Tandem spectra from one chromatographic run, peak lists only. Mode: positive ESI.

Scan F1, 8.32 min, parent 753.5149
376.2768|50.2%,377.2969|100.0%,378.2729|52.3%

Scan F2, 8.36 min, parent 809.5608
207.9388|22.1%,283.1121|16.2%,411.9725|13.9%,433.2391|12.0%,434.3321|54.1%,448.2478|20.1%,449.3082|12.2%,471.0833|9.0%,480.5346|9.7%,483.6871|10.6%,495.2780|14.4%,497.9597|39.6%,531.4599|17.1%,544.2043|21.8%,570.3122|20.5%,597.4215|9.4%,603.9403|11.4%,623.3940|14.8%,624.6987|10.3%,625.6758|17.9%,666.2840|15.9%,667.3962|28.8%,682.4129|14.8%,712.4948|36.1%,722.7595|11.4%,723.5694|100.0%,751.3540|14.4%,792.4697|27.3%

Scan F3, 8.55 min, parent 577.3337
180.9962|4.5%,185.1838|7.3%,240.2515|5.4%,265.2554|10.0%,268.2101|6.9%,311.1169|5.6%,371.0507|4.7%,376.2989|4.8%,402.2387|4.4%,406.4684|10.8%,415.2994|100.0%,416.2948|10.5%,457.3371|6.7%,459.2528|4.5%,463.2625|8.5%,492.3877|9.7%,493.1368|15.2%,501.5060|6.0%,517.4511|12.3%,518.2063|5.1%,519.4528|24.0%,531.4047|5.3%,533.3905|14.6%,534.5762|4.7%,545.5614|10.0%,559.4666|26.6%,568.9238|18.9%,569.9828|9.2%

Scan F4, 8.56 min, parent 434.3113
98.9843|12.5%,164.9206|19.8%,178.0036|5.3%,178.0145|7.1%,181.0368|6.9%,187.0897|6.9%,350.2427|9.8%,353.7476|5.9%,376.2584|100.0%,400.9796|7.8%,414.8227|5.8%,416.2844|11.7%,421.3145|7.1%,434.3133|26.2%

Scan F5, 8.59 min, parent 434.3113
164.9777|18.2%,178.0840|5.7%,211.0586|5.3%,227.1155|4.1%,250.2679|7.7%,255.1814|4.7%,261.2493|4.6%,294.2677|8.0%,297.1127|4.1%,299.2992|5.4%,300.9791|4.0%,311.2460|5.2%,316.1643|4.6%,320.1714|4.3%,321.1144|31.2%,322.0179|13.1%,323.0300|33.0%,325.0448|5.9%,326.2706|10.9%,371.2965|6.8%,376.3482|100.0%,377.3424|4.2%,388.2959|7.2%,389.3682|30.4%,391.4566|4.7%,403.3798|3.7%,416.3074|71.0%,417.2280|41.5%

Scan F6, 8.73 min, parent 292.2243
149.0741|5.2%,154.1159|2.5%,156.0540|4.5%,158.8961|3.6%,163.1597|3.2%,164.9857|2.6%,166.0656|3.1%,170.1717|3.9%,180.1405|3.4%,191.1360|4.0%,194.1646|4.7%,208.1277|2.1%,210.1148|2.1%,219.2025|3.3%,220.2226|3.1%,233.1259|4.0%,236.2462|2.1%,239.1899|6.3%,257.1591|23.5%,260.1905|3.6%,274.1843|37.0%,275.1671|100.0%

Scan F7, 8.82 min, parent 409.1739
156.0764|9.8%,191.0972|5.2%,215.1442|5.5%,237.0616|5.0%,251.1055|8.4%,254.2015|5.9%,277.2497|7.1%,291.2001|8.8%,293.1111|5.8%,308.2378|5.3%,310.3689|9.3%,316.9326|4.9%,321.3179|8.2%,325.2903|5.7%,335.2222|6.0%,337.4058|7.0%,349.3649|15.0%,351.2238|12.1%,363.3943|16.1%,364.1636|8.0%,365.2286|10.5%,374.4333|18.5%,381.3849|9.2%,390.4086|6.8%,391.3019|62.7%,392.2981|73.3%,393.3524|7.1%,394.3466|100.0%

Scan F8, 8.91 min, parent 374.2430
119.0538|9.8%,120.9096|18.4%,125.0905|31.3%,128.8858|10.6%,139.0421|13.7%,166.1958|12.8%,169.1397|10.5%,180.1732|12.5%,199.0703|13.6%,207.0339|12.4%,244.1272|13.1%,289.2274|13.7%,290.1243|11.3%,293.2896|13.3%,311.1592|16.8%,314.1033|20.3%,315.0338|18.4%,316.2166|75.8%,318.2579|28.2%,319.0947|88.2%,333.3347|10.0%,336.2823|24.4%,339.2886|15.2%,355.2449|14.9%,356.2278|100.0%,357.2439|95.8%,357.9876|9.5%,365.1924|14.8%

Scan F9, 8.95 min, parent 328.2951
149.1429|21.3%,150.0872|15.3%,155.0810|6.4%,170.2028|5.2%,177.1692|8.3%,179.1255|5.3%,184.0869|4.3%,195.1012|8.7%,205.1303|33.1%,206.0596|40.8%,206.9432|17.1%,207.9289|7.8%,217.1615|4.3%,240.2090|12.7%,251.0499|45.7%,252.0406|11.6%,253.0750|62.1%,255.1686|14.1%,273.2339|4.8%,274.2310|8.0%,275.3447|4.0%,286.8411|5.9%,292.2997|27.7%,293.2570|26.3%,299.1939|4.4%,310.3469|100.0%,311.2622|74.5%,313.3223|5.1%

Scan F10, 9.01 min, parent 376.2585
98.1084|2.6%,209.1355|10.6%,275.2120|5.2%,291.2561|2.8%,292.2278|5.6%,293.1694|100.0%,294.0668|6.2%,302.2151|56.6%,316.3048|6.7%,320.1604|8.4%,331.3648|6.8%,339.3321|2.9%,358.2509|80.7%,359.3162|9.2%

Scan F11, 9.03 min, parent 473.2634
139.0900|7.0%,239.2853|4.6%,279.3301|5.3%,283.1944|12.8%,295.2679|6.0%,300.8990|10.7%,319.3125|8.4%,334.2235|4.9%,340.3296|5.8%,341.3950|7.0%,349.3520|4.9%,353.3635|11.9%,359.3946|5.6%,374.4285|12.2%,391.3438|6.9%,399.3731|7.5%,409.4821|28.1%,412.2899|7.5%,413.2864|9.0%,415.3925|8.7%,417.3103|8.1%,428.8557|5.4%,430.2422|8.2%,432.2321|7.0%,437.3430|12.4%,443.8416|15.1%,455.3831|43.4%,456.3489|100.0%

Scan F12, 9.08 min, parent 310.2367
95.0851|18.7%,97.1014|7.2%,107.0851|12.8%,109.1008|13.4%,113.0960|16.3%,121.1006|16.0%,123.1163|10.6%,127.1116|12.4%,128.9533|14.5%,131.0859|7.5%,135.1169|16.5%,145.1013|8.4%,149.0961|12.8%,149.1327|7.9%,163.1117|20.6%,165.1264|9.0%,181.1228|9.2%,219.2116|7.4%,223.1333|7.4%,229.1956|9.3%,247.2056|73.0%,257.1880|9.9%,265.2158|16.0%,275.2000|65.3%,278.2455|11.3%,292.2261|9.1%,293.2113|100.0%,310.2348|58.8%

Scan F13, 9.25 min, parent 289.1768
106.0860|14.1%,107.0891|2.9%,128.8709|1.1%,135.0811|2.4%,149.0595|19.3%,149.0942|1.3%,171.1107|2.2%,187.1134|1.2%,201.1315|1.4%,225.0046|1.2%,227.2009|5.9%,228.2031|5.1%,229.0784|1.1%,229.1578|1.7%,243.1376|1.7%,243.1747|3.5%,261.1842|1.3%,271.1333|4.3%,271.1695|3.9%,271.2448|2.0%,272.1989|2.4%,289.1754|100.0%

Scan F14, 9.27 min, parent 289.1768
106.0644|50.1%,107.0124|17.3%,120.9463|5.0%,123.0006|9.9%,135.0992|9.9%,138.1427|6.6%,139.1441|5.5%,148.9653|23.7%,151.0379|6.1%,167.1322|10.7%,170.9903|7.3%,177.2049|6.5%,189.1205|13.6%,201.1388|14.1%,205.0783|6.6%,219.0879|6.6%,227.2245|12.3%,228.2560|21.6%,229.2230|14.7%,231.2395|4.8%,233.2356|12.6%,243.2228|42.1%,245.2197|12.7%,247.2015|5.7%,261.1688|19.2%,271.1204|100.0%,272.1862|33.2%,273.0749|8.3%

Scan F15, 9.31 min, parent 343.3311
104.9698|58.3%,158.1159|14.2%,169.1685|4.8%,172.2084|41.2%,173.0617|3.0%,181.2352|7.0%,183.1850|6.1%,186.0786|17.0%,195.1492|14.3%,208.1299|6.3%,217.1640|3.3%,221.1355|11.5%,223.0729|100.0%,224.1315|4.0%,225.2103|9.4%,240.2487|38.4%,249.1985|6.5%,255.2367|10.2%,260.1110|2.8%,283.6971|4.0%,285.2295|32.4%,290.2681|4.4%,294.3429|16.3%,297.3431|4.0%,307.3477|6.5%,313.1732|3.5%,325.3879|45.6%,326.3367|3.1%

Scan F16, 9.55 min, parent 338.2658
135.1612|6.4%,137.0059|6.1%,149.1031|5.8%,151.1679|5.5%,156.0868|8.1%,194.2012|6.9%,196.2007|13.3%,205.0370|4.4%,212.1667|7.9%,223.2760|8.8%,226.1950|6.0%,228.1487|13.3%,237.1910|5.6%,246.2096|13.6%,269.2173|9.1%,278.2896|34.3%,279.1898|8.5%,280.1608|9.7%,284.2418|11.3%,292.3030|25.3%,293.7073|12.9%,302.1927|8.4%,303.3063|20.4%,306.3092|5.7%,310.1950|5.5%,320.3563|100.0%,323.2976|16.4%,330.8236|7.8%

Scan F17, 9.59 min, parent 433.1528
159.0538|2.7%,211.0271|2.5%,215.1090|13.7%,223.1227|10.7%,227.1140|2.3%,244.9695|14.6%,271.3291|2.7%,279.1622|27.2%,318.8826|2.9%,321.0369|45.6%,322.0301|3.1%,322.8971|6.0%,335.2411|18.1%,377.1504|100.0%,378.2786|5.6%,387.3184|9.7%,388.2741|43.1%,415.3854|7.6%,416.4110|6.3%,425.3286|4.3%

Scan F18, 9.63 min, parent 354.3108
103.0159|100.0%,149.0321|3.0%,171.1542|2.8%,175.1710|59.8%,177.1166|2.6%,194.0877|5.4%,197.0965|2.1%,208.0190|3.2%,269.0941|8.0%,270.1373|15.7%,279.2847|5.2%,280.1988|2.1%,282.2259|7.1%,283.1379|4.2%,294.1971|6.2%,309.2270|2.3%,310.0808|3.8%,312.1904|4.5%,316.3573|7.2%,318.3536|10.1%,322.2243|6.4%,325.2100|2.6%,336.3974|53.5%,337.3483|35.0%,338.2465|2.5%,339.2878|3.5%

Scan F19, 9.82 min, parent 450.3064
317.2275|2.2%,338.1221|3.0%,347.1187|2.1%,363.2902|2.9%,365.2005|9.0%,366.3130|2.0%,376.3563|8.0%,377.3401|9.3%,387.2460|4.6%,391.2664|3.9%,392.2818|100.0%,393.1529|14.9%,394.1078|52.8%,405.2250|37.9%,415.4614|2.6%,432.4455|14.5%,433.3889|11.1%

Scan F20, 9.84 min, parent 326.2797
105.0037|8.2%,129.0347|3.0%,149.0610|16.1%,153.0730|5.0%,154.0068|4.2%,174.9615|6.1%,205.0240|62.9%,206.1722|8.6%,207.1068|10.0%,249.0399|32.4%,250.9687|63.3%,254.2599|6.3%,255.1861|13.2%,266.1417|5.8%,267.1419|7.1%,268.2729|3.3%,270.0638|4.6%,278.3496|6.1%,283.9163|6.0%,285.0996|4.3%,290.3476|6.6%,291.1650|3.6%,295.1632|7.8%,298.1307|4.1%,303.0279|3.5%,308.3156|100.0%,309.1945|70.0%,318.2395|4.8%

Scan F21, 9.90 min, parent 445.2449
249.2222|3.1%,341.1075|8.0%,360.2617|13.3%,361.3185|3.1%,384.9736|5.5%,399.4473|10.6%,409.4894|2.8%,427.3215|27.0%,428.3235|11.5%,429.1404|100.0%,436.6732|6.1%

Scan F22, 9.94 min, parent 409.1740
94.9514|5.4%,97.9864|4.7%,123.0798|7.6%,140.1305|29.6%,169.0071|6.2%,183.0832|5.3%,195.1202|7.5%,265.0847|6.3%,271.2043|7.6%,287.1414|6.2%,289.2335|9.3%,291.1729|6.6%,308.1645|4.4%,311.1600|5.4%,318.2689|4.6%,321.2592|6.0%,333.4063|8.3%,335.3260|15.2%,336.3677|6.2%,347.3205|8.3%,349.4153|15.1%,351.2292|11.8%,362.7109|12.4%,363.3438|22.6%,367.4338|6.8%,390.3775|5.7%,391.4004|100.0%,392.3623|10.7%

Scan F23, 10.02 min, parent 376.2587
139.0292|7.5%,158.0796|3.1%,179.0062|4.2%,197.1562|3.0%,209.0918|26.2%,237.8840|3.3%,248.2661|4.6%,264.0804|4.3%,270.2224|5.6%,276.1457|4.7%,291.0902|2.4%,292.2055|11.7%,293.2561|100.0%,294.2415|6.5%,302.2499|43.2%,303.2429|8.7%,306.0132|6.8%,313.3152|6.1%,316.3347|3.8%,318.3445|55.1%,319.2887|8.2%,320.2091|12.1%,331.3569|48.6%,334.0928|3.8%,340.4185|3.2%,344.2304|5.2%,358.3742|98.9%,359.3211|41.5%

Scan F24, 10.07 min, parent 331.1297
82.9978|2.3%,100.9759|2.1%,130.1364|2.1%,148.9749|4.6%,174.8956|56.7%,175.8009|3.2%,177.0179|4.0%,181.1146|8.0%,209.1119|3.0%,219.0837|2.5%,226.9652|5.0%,231.0945|32.0%,246.1041|2.1%,247.1328|3.0%,252.9514|15.7%,255.0811|8.6%,271.2818|19.3%,272.1595|2.1%,273.0612|2.5%,274.9990|100.0%,276.0117|7.3%,285.1874|3.9%,295.1678|3.9%,301.1738|3.2%,313.1469|36.3%,314.1606|6.2%,322.2590|3.5%

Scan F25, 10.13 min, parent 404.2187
141.0809|7.2%,199.1205|10.1%,206.0500|6.2%,233.1424|24.4%,291.2607|8.7%,292.2850|5.7%,293.2637|5.9%,302.2438|25.9%,303.2281|9.9%,306.9854|24.0%,318.3159|22.3%,319.2912|63.5%,320.2116|9.7%,321.1666|10.6%,326.1673|6.5%,329.1853|7.6%,332.1791|11.7%,341.0573|14.6%,343.1453|9.7%,344.2768|16.6%,355.1629|8.4%,359.3289|11.6%,362.1080|5.6%,363.3807|11.0%,368.3455|7.0%,376.1378|7.3%,386.2564|100.0%,387.3156|52.8%

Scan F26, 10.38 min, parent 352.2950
116.1210|5.2%,166.1077|15.4%,180.1865|7.2%,181.1620|7.9%,188.9580|7.9%,195.0796|11.7%,210.1400|28.4%,224.1378|11.3%,235.1823|5.0%,252.1620|4.8%,259.1176|5.2%,262.3225|8.6%,266.2079|5.1%,270.2825|24.3%,275.3066|7.2%,278.2782|4.7%,281.3010|16.3%,282.2702|12.6%,292.2516|11.2%,295.0693|10.6%,307.3188|7.3%,308.3196|15.4%,310.3310|8.2%,313.8518|6.5%,316.2315|64.7%,324.1131|22.7%,334.3257|74.4%,335.3535|100.0%

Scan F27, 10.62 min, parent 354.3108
103.0476|100.0%,151.0638|5.3%,165.1130|4.4%,175.1741|76.0%,185.1911|5.6%,187.0011|7.0%,190.0124|8.7%,194.1205|19.3%,198.2503|5.0%,220.2470|4.6%,223.1232|5.2%,233.1892|9.4%,243.7973|7.2%,248.3112|6.2%,267.0738|25.6%,290.1582|4.9%,292.0163|7.7%,294.2801|10.3%,295.2080|12.3%,308.1709|3.8%,316.2374|12.4%,318.3229|13.9%,319.1795|11.9%,325.1434|10.3%,327.3096|7.2%,334.2949|4.6%,336.2899|70.1%,337.3156|84.3%

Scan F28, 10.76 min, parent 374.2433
123.0897|6.7%,138.1518|34.7%,154.9878|6.1%,185.1108|7.1%,191.9498|6.8%,208.1611|9.1%,223.2491|10.0%,241.2615|6.9%,246.1704|9.8%,247.2333|14.5%,254.2544|17.6%,290.3185|12.2%,293.3078|7.5%,302.3127|7.3%,304.2495|24.7%,311.1986|18.9%,318.3056|49.3%,319.1239|70.3%,328.6574|13.9%,329.3458|100.0%,330.3062|23.3%,331.3067|20.4%,336.2981|10.8%,338.3655|14.2%,339.3151|9.1%,356.3063|90.0%,357.2226|43.5%,365.3672|6.7%

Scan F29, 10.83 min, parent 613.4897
294.1917|7.5%,317.1913|14.0%,318.2522|100.0%,355.3403|7.5%,356.1366|7.4%,357.1749|19.1%,358.0733|19.4%,377.2941|9.0%,383.2792|8.3%,423.3579|9.8%,424.3713|7.7%,494.4553|8.6%,497.4939|12.4%,501.6118|11.4%,502.6758|16.4%,505.0424|10.8%,529.4282|10.8%,531.3475|11.5%,550.5886|8.9%,551.4274|8.4%,555.5753|7.4%,567.6097|7.4%,568.4250|15.3%,577.5936|11.2%,581.1744|10.0%,587.0817|7.3%,595.5278|46.9%,596.3486|19.3%

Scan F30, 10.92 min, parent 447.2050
141.1556|7.4%,289.1559|14.5%,297.2546|5.1%,307.1091|4.2%,335.1821|2.8%,353.2934|70.2%,354.2727|3.2%,391.1956|100.0%,392.1824|4.4%,403.3515|6.6%,429.4251|7.1%,430.4577|5.2%,431.2241|12.0%

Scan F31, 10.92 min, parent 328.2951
98.9837|41.5%,105.0330|14.7%,159.9228|8.6%,205.9759|8.9%,206.0883|11.3%,219.8994|9.5%,226.8848|51.5%,227.9765|9.0%,279.0112|8.4%,283.9148|9.1%,292.2241|100.0%,310.1506|48.7%,311.2360|14.1%,326.2085|20.9%

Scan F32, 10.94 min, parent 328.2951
209.0599|100.0%,251.0569|5.2%,253.0733|10.1%,292.2918|16.7%,293.2949|2.1%,310.2739|19.6%,311.2950|11.7%

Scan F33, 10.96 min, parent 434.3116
102.0704|7.7%,123.0653|7.5%,164.9548|7.7%,210.9657|6.7%,249.0147|6.1%,280.2870|5.8%,300.9770|7.5%,321.0686|25.3%,322.0842|10.9%,323.0423|31.3%,324.0098|7.0%,324.9832|10.0%,332.2831|20.3%,333.3769|6.5%,347.1716|8.0%,350.2985|100.0%,351.2566|5.4%,371.3954|30.1%,374.2869|15.5%,376.3451|44.1%,378.1415|18.4%,389.2698|21.9%,390.4657|10.0%,392.4768|9.4%,399.3925|7.8%,403.3944|5.2%,416.4376|76.7%,417.4608|16.6%

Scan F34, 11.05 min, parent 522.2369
118.9470|4.8%,122.0910|2.7%,290.2013|3.4%,299.7206|3.4%,318.3551|6.0%,334.2019|2.6%,337.3708|3.6%,353.1054|3.9%,355.4390|3.3%,420.4038|6.0%,423.4346|3.2%,437.2819|8.4%,449.2299|100.0%,462.2906|7.2%,463.2747|4.1%,464.5527|5.7%,466.4149|13.3%,475.5166|3.9%,476.8096|3.4%,478.2712|7.5%,486.8247|4.5%,491.8762|3.3%,495.4007|3.1%,497.4500|5.3%,503.7375|4.6%,504.3477|26.9%,505.2774|53.3%,513.4850|4.4%

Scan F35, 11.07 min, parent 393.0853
163.0153|1.7%,207.1131|1.1%,239.0459|1.6%,290.1852|1.1%,308.1964|41.7%,309.1998|17.0%,337.0232|52.4%,374.2430|19.5%,375.2465|11.6%,393.0858|100.0%

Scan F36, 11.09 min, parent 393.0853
290.2791|2.2%,291.2278|2.4%,308.2355|18.4%,309.2231|10.8%,337.0555|46.9%,374.2841|95.8%,375.3013|100.0%,376.3224|55.4%

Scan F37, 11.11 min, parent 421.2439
319.2002|70.6%,337.2744|15.4%,375.3198|5.9%,376.3088|100.0%,403.4444|4.9%

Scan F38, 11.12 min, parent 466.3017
100.8688|4.1%,109.9798|4.5%,154.1992|4.6%,178.0758|4.9%,184.0733|6.6%,201.0193|4.3%,235.1171|5.4%,250.2323|5.3%,291.1938|80.8%,296.8581|4.9%,319.1760|49.0%,320.1833|14.4%,337.1866|100.0%,364.8693|4.5%,375.1398|4.2%,375.2514|48.9%,393.0858|16.5%,421.2432|17.2%,459.1008|4.9%

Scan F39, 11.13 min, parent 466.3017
319.1575|29.3%,337.2298|3.9%,393.2931|3.1%,402.6674|2.0%,419.9415|3.0%,421.2568|100.0%,448.2596|11.3%,449.1940|46.4%

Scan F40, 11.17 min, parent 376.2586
149.0162|2.6%,179.1974|2.6%,209.0822|10.0%,210.0607|3.9%,227.1183|2.1%,240.1008|2.0%,264.0928|2.2%,275.2340|11.4%,277.1751|2.1%,292.1876|14.0%,293.2332|48.4%,294.2707|4.8%,302.2115|20.6%,304.2366|3.1%,306.2121|12.2%,316.2210|3.0%,318.2187|100.0%,319.2659|5.0%,320.1607|26.2%,321.1508|3.2%,331.0471|2.8%,358.2942|61.1%,359.2710|16.8%,368.2136|4.0%

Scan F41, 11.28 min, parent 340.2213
179.0963|2.1%,184.0754|2.1%,194.1536|2.9%,219.2227|3.9%,235.1880|2.2%,240.1696|19.1%,245.1917|2.7%,263.3247|8.8%,275.7558|2.1%,280.2723|41.6%,282.1143|3.9%,284.2061|2.7%,296.2627|4.2%,322.2133|100.0%,323.3161|19.9%,325.1731|5.2%,338.2870|7.4%

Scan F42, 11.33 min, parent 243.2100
81.1052|3.5%,95.0800|3.3%,105.1192|3.0%,107.0239|4.2%,109.0433|7.2%,116.9947|3.2%,119.0401|7.8%,120.9598|20.7%,123.0327|3.3%,131.0060|38.5%,133.0123|13.9%,135.0594|20.1%,145.1008|39.0%,147.0167|34.8%,149.0986|8.3%,159.0788|69.8%,161.0513|41.6%,163.1703|6.5%,171.1474|4.4%,173.0798|100.0%,175.1548|23.1%,187.0898|94.5%,188.2126|2.0%,201.1818|53.3%,215.1232|44.6%,225.1068|6.6%

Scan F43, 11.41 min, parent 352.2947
124.9656|6.4%,164.1022|6.1%,181.0476|3.5%,194.0924|7.4%,212.1707|8.8%,214.2237|4.1%,215.1374|6.8%,219.0908|6.7%,222.1046|3.4%,226.2762|3.1%,235.0914|4.0%,238.1841|7.6%,255.1028|4.6%,265.1200|6.6%,278.1722|5.7%,292.0042|11.4%,294.3219|23.0%,295.1099|3.4%,296.2193|8.5%,299.2480|3.9%,307.1912|4.8%,316.3025|7.7%,317.2780|18.9%,320.7118|8.7%,324.3432|6.0%,325.2256|10.2%,334.3102|62.2%,335.3342|100.0%

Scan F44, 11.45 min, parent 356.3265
149.0758|12.3%,151.0801|8.5%,154.0578|13.2%,194.0246|9.2%,223.1167|14.6%,226.0610|10.4%,232.1796|7.8%,250.2070|10.5%,255.1461|22.8%,256.1152|8.0%,259.0293|8.3%,261.1084|12.0%,268.0430|15.2%,269.2067|11.8%,270.1265|16.9%,281.1732|7.4%,283.3047|20.9%,284.2877|35.5%,300.2680|8.5%,302.2440|15.7%,310.3329|41.7%,311.3101|11.6%,318.3524|43.9%,326.2467|9.3%,338.2927|100.0%,339.3772|32.7%,340.0911|7.8%,348.3285|15.2%

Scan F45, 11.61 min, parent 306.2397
164.9205|0.6%,222.1233|2.5%,223.1081|1.2%,226.8858|1.3%,288.2314|0.8%,306.2399|100.0%

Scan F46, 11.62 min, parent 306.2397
122.1092|4.6%,139.1078|9.6%,149.0714|6.5%,158.0198|7.0%,165.9629|4.1%,177.1862|6.8%,180.1706|8.5%,184.1230|5.5%,185.8462|5.6%,194.2463|6.1%,196.2354|7.0%,210.2634|6.8%,212.2420|4.5%,217.2459|19.4%,222.2148|8.5%,223.2067|8.4%,226.0379|5.3%,229.1650|5.3%,243.2000|4.6%,246.2895|9.4%,251.1226|21.1%,252.2650|100.0%,260.1769|9.6%,270.2551|7.0%,271.3160|16.8%,273.3420|5.8%,288.3550|86.9%,289.2355|88.4%

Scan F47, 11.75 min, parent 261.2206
113.0037|2.2%,121.1354|4.2%,135.0232|7.0%,145.0406|2.5%,147.0501|5.0%,149.0571|10.9%,153.0386|3.6%,159.0249|3.9%,161.0262|6.4%,163.1135|17.7%,173.0920|6.0%,175.0800|3.1%,177.0990|8.8%,187.0710|4.9%,201.1667|2.4%,215.1710|2.3%,233.1808|5.4%,243.1634|100.0%

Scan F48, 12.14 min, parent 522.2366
321.2972|2.4%,337.3185|3.3%,410.1963|2.8%,449.1314|100.0%,459.2060|2.4%,462.2406|5.3%,465.3137|2.5%,466.2003|5.9%,477.6633|2.2%,504.0874|14.6%,505.2365|33.3%,507.1570|2.7%,513.7739|3.1%

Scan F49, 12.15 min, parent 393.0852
151.0154|2.6%,163.0153|5.3%,175.0151|2.5%,239.0464|3.9%,307.1842|2.6%,308.1967|19.3%,309.2001|7.8%,337.0231|95.0%,374.2434|7.2%,375.2466|4.2%,393.0857|100.0%

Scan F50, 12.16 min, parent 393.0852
290.2386|2.0%,307.2631|6.2%,308.2091|16.3%,309.1975|6.5%,337.0594|100.0%,374.2964|51.5%,375.3088|56.5%,376.3131|49.5%

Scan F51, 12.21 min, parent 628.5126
140.1278|6.2%,474.5205|4.6%,489.4650|27.4%,490.5606|3.0%,515.5414|5.1%,516.4855|100.0%,517.4777|11.8%,611.5555|2.3%

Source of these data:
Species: Homo sapiens
MS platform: LTQ Orbitrap Velos
Preparation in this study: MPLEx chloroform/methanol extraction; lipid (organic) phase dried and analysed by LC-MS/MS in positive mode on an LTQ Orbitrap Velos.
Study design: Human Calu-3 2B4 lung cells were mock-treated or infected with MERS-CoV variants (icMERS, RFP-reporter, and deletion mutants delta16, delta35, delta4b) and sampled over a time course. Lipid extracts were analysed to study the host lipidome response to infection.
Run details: time: 12 hours; treatment: MERS-CoV delta4b mutant infection; material: Calu-3 2B4 cells; method: lipidomics, positive mode
Dataset: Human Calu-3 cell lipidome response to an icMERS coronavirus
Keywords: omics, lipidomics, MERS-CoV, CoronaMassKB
